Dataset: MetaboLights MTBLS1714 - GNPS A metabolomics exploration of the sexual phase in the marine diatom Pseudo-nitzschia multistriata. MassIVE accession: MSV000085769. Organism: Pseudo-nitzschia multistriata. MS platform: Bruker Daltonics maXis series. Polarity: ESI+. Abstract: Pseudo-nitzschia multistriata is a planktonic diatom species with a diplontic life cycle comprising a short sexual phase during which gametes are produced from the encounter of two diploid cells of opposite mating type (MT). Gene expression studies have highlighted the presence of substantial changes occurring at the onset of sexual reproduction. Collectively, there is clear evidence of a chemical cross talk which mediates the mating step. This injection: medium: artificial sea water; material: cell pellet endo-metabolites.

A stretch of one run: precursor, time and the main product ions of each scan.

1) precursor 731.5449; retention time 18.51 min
MZ;Relative intensity
731.5445;50
363.3229;26
362.3198;100
305.2596;4
184.0811;6
123.1226;12
102.0968;23
95.0905;5
84.0854;6
81.0743;14
79.0588;5

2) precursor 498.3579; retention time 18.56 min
MZ;Relative intensity
498.3583;100
496.4547;4
341.3395;4
340.3346;12
312.2672;2
283.2744;4
226.9618;3
202.1161;2
123.1230;4
102.0961;2
84.0853;2
81.0742;2

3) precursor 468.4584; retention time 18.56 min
MZ;Relative intensity
468.4583;100
369.3697;13
368.3668;56
329.3378;4
328.3343;13
312.3103;3
311.3067;20
102.0968;11
85.0695;5
84.0858;3
81.0741;4

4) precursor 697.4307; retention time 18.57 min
MZ;Relative intensity
697.4304;100
637.4062;5

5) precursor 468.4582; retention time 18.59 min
MZ;Relative intensity
468.4581;100
369.3698;15
368.3665;53
329.3379;2
328.3343;14
312.3099;4
311.3071;20
102.0965;11
85.0692;7
84.0852;5
81.0743;2
62.0635;3

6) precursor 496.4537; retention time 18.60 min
MZ;Relative intensity
496.4535;43
341.3375;21
340.3340;100
312.7685;5
312.2655;5
283.2746;23
226.9609;6
123.1228;22
102.0963;19
84.0857;7
81.0742;12

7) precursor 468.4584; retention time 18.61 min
MZ;Relative intensity
468.4583;100
369.3702;14
368.3666;62
329.3377;3
328.3340;15
312.3103;4
311.3072;17
102.0965;11
85.0693;7
84.0851;5
81.0743;3
62.0634;3

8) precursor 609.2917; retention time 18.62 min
MZ;Relative intensity
609.2913;100
592.2834;5
591.2803;16
559.2535;3
531.2583;4
489.2454;5
477.2430;2
476.2337;4
475.2289;8
474.2204;2
462.2190;5
461.2138;11
459.1985;2
448.2027;3
447.2332;3
447.1971;6
446.2244;2
445.2181;4
434.2218;3
433.2174;6
433.1827;2
432.2082;2
431.2018;2
430.2298;2
429.2216;3
421.2541;5
419.2369;3
419.2014;2
415.2059;2
407.2366;3
406.2290;5
405.2221;6
392.2123;3
391.2058;5
390.1991;3
377.1897;3

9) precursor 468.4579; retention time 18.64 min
MZ;Relative intensity
468.4584;100
369.3702;15
368.3668;62
329.3376;3
328.3344;15
312.3106;4
311.3071;18
102.0964;10
85.0692;7
84.0852;5
81.0741;3
62.0634;3

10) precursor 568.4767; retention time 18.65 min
MZ;Relative intensity
568.4772;75
369.3701;24
368.3665;100
312.3109;5
311.3073;16
123.1226;18
102.0965;19
84.0851;11
81.0741;16

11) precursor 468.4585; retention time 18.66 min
MZ;Relative intensity
468.4589;100
369.3706;15
368.3671;62
329.3379;3
328.3345;16
312.3107;4
311.3073;20
102.0965;11
85.0693;7
84.0852;5
81.0742;3

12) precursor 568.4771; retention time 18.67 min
MZ;Relative intensity
568.4772;69
369.3700;25
368.3665;100
328.3340;5
311.3070;18
123.1227;19
102.0965;20
95.0903;4
84.0851;8
81.0741;15

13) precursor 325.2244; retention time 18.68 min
MZ;Relative intensity
325.2248;100
114.0602;7
88.0801;90
83.0895;7
70.0687;8
69.0735;7

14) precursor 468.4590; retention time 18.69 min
MZ;Relative intensity
468.4582;100
369.3700;16
368.3666;63
329.3373;3
328.3341;15
312.3099;4
311.3067;20
102.0965;12
85.0693;8
84.0852;6
81.0742;4
62.0634;3

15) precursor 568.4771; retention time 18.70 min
MZ;Relative intensity
568.4771;63
369.3699;25
368.3665;100
311.3065;17
123.1227;22
102.0964;23
84.0851;9
81.0740;16

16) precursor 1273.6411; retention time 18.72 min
MZ;Relative intensity
1273.6423;14
639.3335;9
638.3308;43
637.3275;100
582.2662;15
581.2629;48
526.2022;11
525.1989;41
469.1348;14
394.1049;7
393.1013;41
338.0406;7
337.0370;58
239.0569;9
147.1238;7

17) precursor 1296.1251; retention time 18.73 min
MZ;Relative intensity
978.9713;6
978.4700;15
977.9688;24
977.4670;21
661.3156;8
660.3127;36
659.3091;100

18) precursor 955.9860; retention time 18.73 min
MZ;Relative intensity
639.3326;9
638.3302;37
637.3267;100
582.2659;11
581.2625;34
525.1985;7
469.1342;5
393.1009;11
338.0400;6
337.0366;47
239.0567;6
227.0563;4
163.0228;5
147.1237;11
83.0534;8

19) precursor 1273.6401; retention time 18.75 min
MZ;Relative intensity
1273.6421;15
639.3336;10
638.3304;45
637.3273;100
582.2659;16
581.2626;52
526.2020;13
525.1982;46
469.1343;17
394.1045;7
393.1009;47
338.0401;8
337.0366;64
239.0568;10
147.1237;7

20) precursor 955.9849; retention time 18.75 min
MZ;Relative intensity
639.3330;9
638.3299;38
637.3263;100
582.2659;11
581.2625;35
525.1988;8
469.1347;5
393.1011;13
338.0404;6
337.0371;49
239.0572;7
227.0567;5
175.0237;4
163.0230;5
147.1239;12
83.0534;10

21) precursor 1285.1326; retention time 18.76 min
MZ;Relative intensity
1275.6470;5
1274.6449;12
1273.6410;18
661.3155;8
660.3126;39
659.3091;100
639.3336;6
638.3303;29
637.3267;72
582.2661;15
581.2628;42
526.2021;9
525.1985;32
469.1345;11
394.1045;4
393.1008;25
338.0396;4
337.0370;35
239.0569;5
147.1237;4

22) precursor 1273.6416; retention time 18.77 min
MZ;Relative intensity
1273.6415;14
639.3332;9
638.3303;42
637.3270;100
582.2662;16
581.2629;49
526.2021;12
525.1987;43
469.1346;16
394.1048;8
393.1012;44
338.0405;7
337.0369;61
239.0569;10
147.1238;7

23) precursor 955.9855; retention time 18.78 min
MZ;Relative intensity
639.3333;8
638.3304;37
637.3270;100
582.2662;10
581.2629;34
525.1985;7
469.1343;5
393.1012;12
338.0402;6
337.0368;48
239.0568;7
227.0565;4
175.0232;5
163.0227;4
147.1236;11
83.0534;9

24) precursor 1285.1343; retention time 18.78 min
MZ;Relative intensity
1275.6483;5
1274.6443;12
1273.6422;15
661.3155;9
660.3124;37
659.3092;100
639.3338;6
638.3298;27
637.3268;75
582.2657;14
581.2626;42
526.2022;9
525.1985;33
469.1349;10
394.1047;4
393.1012;26
338.0402;4
337.0369;32
239.0569;6

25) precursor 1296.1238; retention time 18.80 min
MZ;Relative intensity
978.9720;6
978.4712;15
977.9691;25
977.4676;22
661.3160;8
660.3132;36
659.3097;100

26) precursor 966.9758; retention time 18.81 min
MZ;Relative intensity
661.3155;8
660.3127;38
659.3094;100
639.3323;7
638.3301;31
637.3270;78
582.2661;10
581.2629;28
525.1986;6
393.1014;10
338.0407;6
337.0370;42
239.0570;6
175.0226;4
163.0233;4
147.1239;9
83.0535;8

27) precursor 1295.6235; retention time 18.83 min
MZ;Relative intensity
1295.6246;12
978.9716;6
978.4712;15
977.9700;25
977.4677;21
661.3162;7
660.3130;35
659.3096;100

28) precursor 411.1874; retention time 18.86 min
MZ;Relative intensity
411.1870;100
194.1175;6
180.0968;4
179.0934;25
178.0852;7
165.0777;6
121.0704;4
105.0748;12
105.0496;3
103.0597;7
79.0583;11
77.0425;12

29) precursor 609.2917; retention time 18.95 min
MZ;Relative intensity
609.2922;100
592.2841;11
591.2808;31
559.2543;4
532.2600;3
531.2582;7
489.2451;5
476.2346;3
475.2299;8
474.2221;4
463.2245;3
462.2203;7
461.2482;3
461.2136;12
448.2009;3
447.2329;3
447.1965;5
445.2178;3
434.2223;3
433.2187;6
433.1815;3
432.2092;3
431.2030;3
430.2301;4
429.2229;5
421.2528;6
419.2382;3
419.2011;3
415.2069;5
407.2370;4
406.2296;6
405.2218;7
404.2130;3
392.2131;4
391.2064;5
390.1980;3

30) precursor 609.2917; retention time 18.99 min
MZ;Relative intensity
609.2908;100
592.2828;11
591.2800;28
559.2531;5
532.2590;4
531.2576;7
489.2437;4
476.2339;5
475.2292;9
474.2225;3
463.2262;4
462.2198;8
461.2481;4
461.2133;13
459.2315;3
447.2324;3
447.1978;10
445.2187;4
444.2457;3
433.2183;7
433.1812;4
432.2094;5
431.2024;3
430.2293;4
429.2225;7
421.2546;7
420.2445;4
419.2392;3
419.2007;4
415.2060;6
407.2365;4
406.2287;7
405.2222;7
392.2145;4
391.2061;6
390.1990;4
